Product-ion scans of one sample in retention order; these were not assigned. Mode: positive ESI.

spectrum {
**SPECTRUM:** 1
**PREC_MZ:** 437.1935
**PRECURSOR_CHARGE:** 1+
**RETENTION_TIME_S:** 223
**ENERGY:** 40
mass/charge  norm. int.
110.9591  129
214.2186  726
214.2573  325
300.9521  154
300.9878  206
437.1895  999
}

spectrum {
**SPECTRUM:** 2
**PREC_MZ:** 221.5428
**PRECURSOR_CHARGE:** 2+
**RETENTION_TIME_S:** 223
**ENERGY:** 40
mass/charge  norm. int.
55.9354  40
58.0659  999
59.0690  31
74.0607  46
104.1074  154
111.0808  43
130.0655  62
132.0442  35
148.0757  62
157.0764  59
158.0602  119
160.0759  58
175.0870  190
175.9770  41
203.0830  45
}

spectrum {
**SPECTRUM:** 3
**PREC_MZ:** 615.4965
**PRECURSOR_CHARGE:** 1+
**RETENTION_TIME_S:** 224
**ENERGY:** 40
mass/charge  norm. int.
101.0897  117
166.1736  128
229.1195  143
300.9728  271
470.1157  147
560.7892  152
615.4945  999
}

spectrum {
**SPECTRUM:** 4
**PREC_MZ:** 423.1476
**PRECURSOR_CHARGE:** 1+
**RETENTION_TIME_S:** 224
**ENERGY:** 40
mass/charge  norm. int.
77.9561  11
208.1877  10
208.8832  11
216.0088  38
216.0353  61
261.0952  24
300.9628  29
423.1473  999
}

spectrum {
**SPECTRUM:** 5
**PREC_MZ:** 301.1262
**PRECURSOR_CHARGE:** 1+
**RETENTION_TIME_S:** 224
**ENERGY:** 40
mass/charge  norm. int.
190.0009  515
258.0528  999
286.0472  701
}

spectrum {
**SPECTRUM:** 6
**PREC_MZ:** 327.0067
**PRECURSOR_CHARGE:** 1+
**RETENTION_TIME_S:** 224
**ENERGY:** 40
mass/charge  norm. int.
59.9943  106
71.9300  161
86.0967  326
90.9482  110
215.0135  999
215.0392  307
237.0105  133
265.0077  115
300.9583  352
313.2114  114
}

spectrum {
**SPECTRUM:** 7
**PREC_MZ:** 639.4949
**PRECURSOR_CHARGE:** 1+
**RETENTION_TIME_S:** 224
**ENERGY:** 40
mass/charge  norm. int.
92.1306  96
139.1054  89
174.1517  117
193.8089  97
215.9168  999
284.3497  101
300.9686  288
385.2934  102
471.2764  101
639.4994  773
}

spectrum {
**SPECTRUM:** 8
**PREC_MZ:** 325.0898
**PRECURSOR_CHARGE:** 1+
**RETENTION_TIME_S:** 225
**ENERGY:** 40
mass/charge  norm. int.
145.8705  80
216.0429  265
216.0700  306
220.8685  73
300.9484  95
300.9825  101
325.0898  999
}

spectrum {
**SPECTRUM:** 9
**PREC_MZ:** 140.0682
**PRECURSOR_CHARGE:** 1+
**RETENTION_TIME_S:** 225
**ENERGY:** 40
mass/charge  norm. int.
84.1068  493
125.0233  999
130.9820  654
}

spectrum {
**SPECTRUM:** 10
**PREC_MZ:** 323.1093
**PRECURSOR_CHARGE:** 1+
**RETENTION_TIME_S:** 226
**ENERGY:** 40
mass/charge  norm. int.
51.9409  157
146.0084  99
177.0271  92
190.8742  168
202.8750  105
208.8841  357
215.2534  999
218.8687  908
219.8704  109
225.0137  174
226.8942  145
236.8777  82
258.8636  227
276.8741  331
279.1202  116
280.8701  116
300.9491  154
308.9001  376
309.9019  151
323.1105  451
}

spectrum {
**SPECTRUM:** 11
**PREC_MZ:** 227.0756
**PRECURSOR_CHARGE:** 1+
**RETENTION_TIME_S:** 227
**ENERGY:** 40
mass/charge  norm. int.
55.9351  365
84.0813  30
90.9771  38
130.9817  128
144.9971  112
165.9023  30
167.0699  148
168.9257  74
169.9335  62
177.0549  35
181.9329  49
183.9121  999
184.9693  36
185.0280  93
185.9288  59
186.9359  44
187.0450  71
194.9418  41
196.9192  82
201.9227  511
203.9387  111
209.9286  97
213.9228  118
214.9310  33
219.9333  169
}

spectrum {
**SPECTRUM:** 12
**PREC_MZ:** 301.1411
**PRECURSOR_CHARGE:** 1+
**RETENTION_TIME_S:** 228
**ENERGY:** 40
mass/charge  norm. int.
84.9603  598
153.0547  476
245.0760  545
258.0515  999
}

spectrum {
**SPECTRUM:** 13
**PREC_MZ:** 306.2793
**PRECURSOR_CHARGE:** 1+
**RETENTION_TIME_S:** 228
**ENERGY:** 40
mass/charge  norm. int.
174.0388  999
175.0423  40
217.1906  95
306.2793  286
}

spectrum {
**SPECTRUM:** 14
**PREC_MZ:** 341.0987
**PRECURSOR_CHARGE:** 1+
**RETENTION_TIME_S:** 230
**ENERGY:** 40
mass/charge  norm. int.
228.0158  220
297.1086  229
300.9759  479
341.0956  999
}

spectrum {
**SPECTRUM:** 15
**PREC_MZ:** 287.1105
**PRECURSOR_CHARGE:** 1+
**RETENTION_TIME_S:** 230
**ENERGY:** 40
mass/charge  norm. int.
55.9350  115
81.0341  55
101.0316  37
124.1105  45
208.8841  50
215.7934  350
215.8188  73
242.0594  84
261.8905  61
281.9607  44
287.1097  999
}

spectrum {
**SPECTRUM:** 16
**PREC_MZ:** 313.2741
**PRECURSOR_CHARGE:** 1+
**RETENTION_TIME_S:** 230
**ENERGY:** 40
mass/charge  norm. int.
57.0706  545
71.0861  311
81.0703  169
85.1021  163
95.0861  203
181.0499  210
269.8990  139
300.9827  335
313.2722  999
}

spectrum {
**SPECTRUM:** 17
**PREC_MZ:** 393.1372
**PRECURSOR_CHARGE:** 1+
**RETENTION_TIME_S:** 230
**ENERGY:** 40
mass/charge  norm. int.
50.0540  48
86.0968  122
217.1742  139
217.2006  352
300.9535  97
300.9855  66
320.8335  90
393.1364  999
}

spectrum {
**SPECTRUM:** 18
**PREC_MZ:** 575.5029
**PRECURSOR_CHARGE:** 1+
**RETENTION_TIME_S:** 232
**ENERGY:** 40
mass/charge  norm. int.
67.0548  390
71.9963  197
73.0171  214
93.0705  216
109.1012  210
300.9563  648
317.7567  221
485.2245  219
575.5013  999
}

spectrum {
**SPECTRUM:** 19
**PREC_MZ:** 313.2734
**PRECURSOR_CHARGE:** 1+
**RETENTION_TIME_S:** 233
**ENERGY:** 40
mass/charge  norm. int.
57.0342  162
57.0706  383
71.0861  229
81.0702  179
85.1015  98
95.0857  108
181.0497  224
283.8750  127
300.9632  185
313.2726  999
}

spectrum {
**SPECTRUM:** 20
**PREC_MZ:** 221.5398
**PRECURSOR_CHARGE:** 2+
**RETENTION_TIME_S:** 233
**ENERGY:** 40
mass/charge  norm. int.
58.0659  999
74.0606  42
90.9481  31
104.1073  120
111.0803  36
130.0653  69
132.0446  53
148.0758  74
157.0766  62
158.0603  135
160.0758  72
161.9609  34
174.9012  35
175.0869  239
175.9772  37
192.9114  31
202.8962  33
203.0824  41
213.8482  133
}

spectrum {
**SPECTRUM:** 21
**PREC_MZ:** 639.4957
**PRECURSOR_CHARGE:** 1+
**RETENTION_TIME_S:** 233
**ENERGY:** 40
mass/charge  norm. int.
67.9685  178
72.9595  214
164.8575  183
167.9221  179
182.8344  193
224.7563  189
300.9168  261
300.9747  321
484.5568  224
639.4994  999
}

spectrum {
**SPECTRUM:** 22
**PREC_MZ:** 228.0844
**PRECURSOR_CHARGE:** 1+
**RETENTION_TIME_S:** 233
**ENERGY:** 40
mass/charge  norm. int.
55.9346  319
58.0654  35
60.0809  49
70.0658  212
114.0554  45
142.0864  329
168.9255  58
169.9333  69
181.9335  47
183.9124  999
185.9293  52
186.9363  40
196.9199  71
201.9229  508
203.9388  99
209.9277  71
213.9230  121
214.9302  32
216.2568  80
219.9335  131
228.0840  57
}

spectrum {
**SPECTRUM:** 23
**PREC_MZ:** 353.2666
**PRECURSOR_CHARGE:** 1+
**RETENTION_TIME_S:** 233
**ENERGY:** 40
mass/charge  norm. int.
51.9980  105
53.9608  110
207.1111  84
214.2275  999
214.2539  385
285.0684  100
300.9609  397
353.2663  328
}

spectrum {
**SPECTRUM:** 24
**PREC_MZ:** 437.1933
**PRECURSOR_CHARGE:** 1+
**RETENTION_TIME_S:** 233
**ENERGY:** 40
mass/charge  norm. int.
94.0357  143
214.1464  164
214.1806  234
214.2225  713
214.2618  299
300.9677  339
437.1989  999
}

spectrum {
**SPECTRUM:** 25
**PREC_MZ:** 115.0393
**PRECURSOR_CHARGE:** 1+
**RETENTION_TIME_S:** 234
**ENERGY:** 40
mass/charge  norm. int.
67.9668  780
89.8605  866
105.0035  999
}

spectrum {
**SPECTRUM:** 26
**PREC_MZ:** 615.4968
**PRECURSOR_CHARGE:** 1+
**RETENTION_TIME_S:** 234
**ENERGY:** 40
mass/charge  norm. int.
60.9990  105
161.8211  98
216.9399  239
216.9651  687
300.9433  124
300.9774  180
461.9131  113
615.4962  999
}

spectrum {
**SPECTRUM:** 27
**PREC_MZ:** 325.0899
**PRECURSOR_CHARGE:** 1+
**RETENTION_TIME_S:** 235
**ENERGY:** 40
mass/charge  norm. int.
55.9348  76
63.9235  73
85.0289  119
167.0850  88
300.9650  128
325.0907  999
}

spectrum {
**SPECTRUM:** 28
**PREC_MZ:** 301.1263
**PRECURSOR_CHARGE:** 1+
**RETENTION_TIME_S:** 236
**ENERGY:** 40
mass/charge  norm. int.
70.0789  304
105.0746  328
139.0384  373
183.0765  302
187.1640  339
258.0532  999
273.0283  493
286.0468  560
}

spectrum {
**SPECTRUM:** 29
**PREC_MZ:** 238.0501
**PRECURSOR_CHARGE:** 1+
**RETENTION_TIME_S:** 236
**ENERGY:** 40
mass/charge  norm. int.
55.9352  233
56.9656  106
62.0543  122
84.9601  239
127.8868  117
132.0886  126
135.9457  148
136.0760  254
147.0634  142
153.9566  172
154.8045  116
183.9263  165
192.0151  263
199.2443  118
204.1013  123
207.9811  132
208.9556  157
216.1137  999
216.1386  219
224.9273  173
}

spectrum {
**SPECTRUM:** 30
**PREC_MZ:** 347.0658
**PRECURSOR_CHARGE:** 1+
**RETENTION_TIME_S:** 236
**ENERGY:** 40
mass/charge  norm. int.
119.9690  63
136.0621  303
214.0912  999
234.8438  58
239.9106  64
246.0231  57
300.9785  214
}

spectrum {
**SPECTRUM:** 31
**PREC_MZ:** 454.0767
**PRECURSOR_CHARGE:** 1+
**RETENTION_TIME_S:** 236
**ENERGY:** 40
mass/charge  norm. int.
121.0804  165
142.9435  175
214.0421  237
214.0824  999
214.1205  373
236.8105  179
247.9987  314
292.0233  293
300.9709  326
378.0237  441
}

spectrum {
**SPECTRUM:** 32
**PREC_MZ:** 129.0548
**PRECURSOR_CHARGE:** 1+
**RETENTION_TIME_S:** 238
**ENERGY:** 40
mass/charge  norm. int.
60.9476  798
62.3456  825
63.0439  932
63.4838  871
65.1928  915
66.8267  909
85.4892  961
88.7323  802
94.2075  907
108.3414  835
125.4800  999
}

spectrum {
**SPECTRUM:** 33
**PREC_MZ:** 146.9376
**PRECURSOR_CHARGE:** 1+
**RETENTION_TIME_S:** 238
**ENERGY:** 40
mass/charge  norm. int.
58.5291  635
62.3689  999
71.2632  639
80.4529  624
105.8572  613
121.7138  588
}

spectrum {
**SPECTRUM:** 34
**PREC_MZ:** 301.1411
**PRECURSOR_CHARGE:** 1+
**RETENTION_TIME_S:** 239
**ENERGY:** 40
mass/charge  norm. int.
55.9349  507
62.9669  421
252.8500  493
258.0505  723
273.0275  674
274.0452  484
286.0455  999
}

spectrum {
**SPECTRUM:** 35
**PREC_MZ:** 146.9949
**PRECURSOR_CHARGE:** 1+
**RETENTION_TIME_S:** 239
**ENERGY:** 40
mass/charge  norm. int.
51.6380  718
51.7047  627
51.9071  466
57.0696  638
62.3724  999
67.8591  531
74.3272  505
90.9481  602
117.7842  603
139.3996  687
}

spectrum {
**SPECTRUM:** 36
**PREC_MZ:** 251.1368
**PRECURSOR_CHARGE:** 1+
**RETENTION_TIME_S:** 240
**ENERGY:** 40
mass/charge  norm. int.
117.0548  33
136.0617  999
251.1371  155
}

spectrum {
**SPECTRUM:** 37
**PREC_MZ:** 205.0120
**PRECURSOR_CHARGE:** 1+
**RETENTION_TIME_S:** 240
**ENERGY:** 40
mass/charge  norm. int.
58.0659  999
108.0810  33
146.0602  32
177.9568  33
190.9963  57
205.0137  39
}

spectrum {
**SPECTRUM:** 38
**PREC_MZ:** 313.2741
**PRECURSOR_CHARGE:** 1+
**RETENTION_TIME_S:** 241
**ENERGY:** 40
mass/charge  norm. int.
51.9952  81
55.9353  108
56.0593  95
57.0343  195
57.0705  283
67.0546  141
71.0863  207
85.1018  109
95.0862  136
110.0956  91
181.0506  225
208.8830  102
267.9786  96
280.1173  94
299.9113  115
300.9621  235
313.2723  999
}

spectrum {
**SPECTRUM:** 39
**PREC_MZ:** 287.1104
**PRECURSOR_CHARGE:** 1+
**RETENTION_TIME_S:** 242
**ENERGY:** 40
mass/charge  norm. int.
55.9352  113
70.0658  67
81.0341  103
208.8846  99
213.9224  65
226.8944  52
263.9032  71
287.1095  999
}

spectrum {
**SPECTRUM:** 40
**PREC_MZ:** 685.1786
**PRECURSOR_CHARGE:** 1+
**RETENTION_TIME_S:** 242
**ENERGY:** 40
mass/charge  norm. int.
58.9527  85
68.9317  109
213.8952  999
213.9211  647
300.9433  276
300.9841  223
372.2809  103
555.0673  109
685.1777  121
}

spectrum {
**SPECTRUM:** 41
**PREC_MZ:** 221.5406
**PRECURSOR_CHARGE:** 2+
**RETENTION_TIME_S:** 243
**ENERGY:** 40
mass/charge  norm. int.
58.0659  999
72.9375  32
74.0604  39
90.9481  34
104.1075  153
111.0802  37
121.0646  33
130.0649  60
132.0440  31
148.0759  53
157.0763  50
158.0601  99
160.0759  55
161.9611  37
175.0871  165
175.9771  40
193.1594  36
202.8964  34
203.0831  46
218.0742  62
}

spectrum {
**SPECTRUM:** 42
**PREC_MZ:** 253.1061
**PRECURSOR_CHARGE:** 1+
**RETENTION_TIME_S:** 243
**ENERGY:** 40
mass/charge  norm. int.
55.9352  87
57.9356  41
90.9771  34
95.0861  39
117.0546  51
136.0618  999
137.0663  805
180.8884  48
183.9131  49
197.8920  56
208.8838  45
210.8844  55
213.9229  92
217.0549  43
217.0977  34
222.8840  47
226.8950  44
238.8785  40
}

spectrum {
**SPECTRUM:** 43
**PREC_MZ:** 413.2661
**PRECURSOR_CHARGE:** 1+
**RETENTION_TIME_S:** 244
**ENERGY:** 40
mass/charge  norm. int.
136.0617  193
190.8736  179
193.8087  165
223.1468  160
300.9634  981
413.2649  999
}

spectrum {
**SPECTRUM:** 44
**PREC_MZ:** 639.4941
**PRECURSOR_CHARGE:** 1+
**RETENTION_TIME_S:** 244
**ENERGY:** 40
mass/charge  norm. int.
64.0180  169
97.0198  167
300.9648  659
322.3121  178
420.7002  186
639.5012  999
}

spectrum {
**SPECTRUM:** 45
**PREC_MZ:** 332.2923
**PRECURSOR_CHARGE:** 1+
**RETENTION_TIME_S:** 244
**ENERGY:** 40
mass/charge  norm. int.
63.0032  504
70.9584  515
300.9411  529
332.2913  999
}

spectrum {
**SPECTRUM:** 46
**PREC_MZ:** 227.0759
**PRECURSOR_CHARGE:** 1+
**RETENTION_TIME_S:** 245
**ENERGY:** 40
mass/charge  norm. int.
55.9351  334
90.9769  46
130.9820  112
144.9976  154
165.9018  32
167.0705  97
168.9244  83
169.9327  82
181.9328  61
183.9123  999
185.0294  117
185.9282  55
186.9359  45
187.0452  60
196.9203  66
201.9227  581
203.9391  109
209.9267  73
211.9073  31
213.9227  132
214.9315  30
216.2517  134
219.9334  171
227.0747  32
}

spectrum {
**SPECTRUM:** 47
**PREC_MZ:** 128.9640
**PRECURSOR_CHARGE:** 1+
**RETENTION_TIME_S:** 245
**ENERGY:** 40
mass/charge  norm. int.
55.9363  937
114.2780  907
117.3868  999
}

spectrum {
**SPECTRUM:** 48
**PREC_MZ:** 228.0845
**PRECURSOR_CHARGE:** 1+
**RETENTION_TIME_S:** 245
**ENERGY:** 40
mass/charge  norm. int.
55.9352  336
60.0810  41
70.0658  175
142.0864  268
168.9252  57
169.9332  76
181.9332  38
183.9123  999
184.9116  45
185.9288  73
186.9361  37
196.9206  90
201.9229  520
203.9390  120
209.9283  75
213.9226  122
214.9314  44
219.9335  140
228.0850  51
}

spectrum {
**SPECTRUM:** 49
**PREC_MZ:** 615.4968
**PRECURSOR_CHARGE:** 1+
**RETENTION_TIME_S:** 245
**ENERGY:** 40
mass/charge  norm. int.
52.1117  117
57.7225  105
60.4781  113
62.3737  192
68.4095  106
72.7414  98
82.8326  103
216.7409  999
244.6929  114
300.9640  296
615.4935  755
}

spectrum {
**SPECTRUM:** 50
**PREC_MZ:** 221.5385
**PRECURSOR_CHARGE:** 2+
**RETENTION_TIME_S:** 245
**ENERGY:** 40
mass/charge  norm. int.
55.9350  32
58.0659  999
72.9376  31
74.0608  43
104.1074  141
105.9347  31
121.0647  31
130.0651  53
132.0443  37
148.0756  74
149.9612  33
157.0758  52
158.0602  111
160.0755  67
161.9609  33
175.0870  184
175.9763  42
203.0814  32
216.4911  81
}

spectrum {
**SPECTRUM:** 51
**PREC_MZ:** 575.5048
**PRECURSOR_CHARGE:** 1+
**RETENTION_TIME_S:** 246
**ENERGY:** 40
mass/charge  norm. int.
57.0705  328
81.0706  379
95.0859  314
281.9861  287
300.9413  848
300.9853  898
451.2377  273
511.5160  270
575.4993  999
}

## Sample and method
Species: Triticum aestivum
Mass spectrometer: Thermo Q Exactive HF-X Orbitrap
This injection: extract: 80% methanol; method: positive polarity, C18; strain: Zhoumai 22; material: grain; sample source: wheat grains; chromatography: Reversed phase; Thermo Hypersil GOLD C18 (100 x 2.1mm, 1.9um)
Dataset: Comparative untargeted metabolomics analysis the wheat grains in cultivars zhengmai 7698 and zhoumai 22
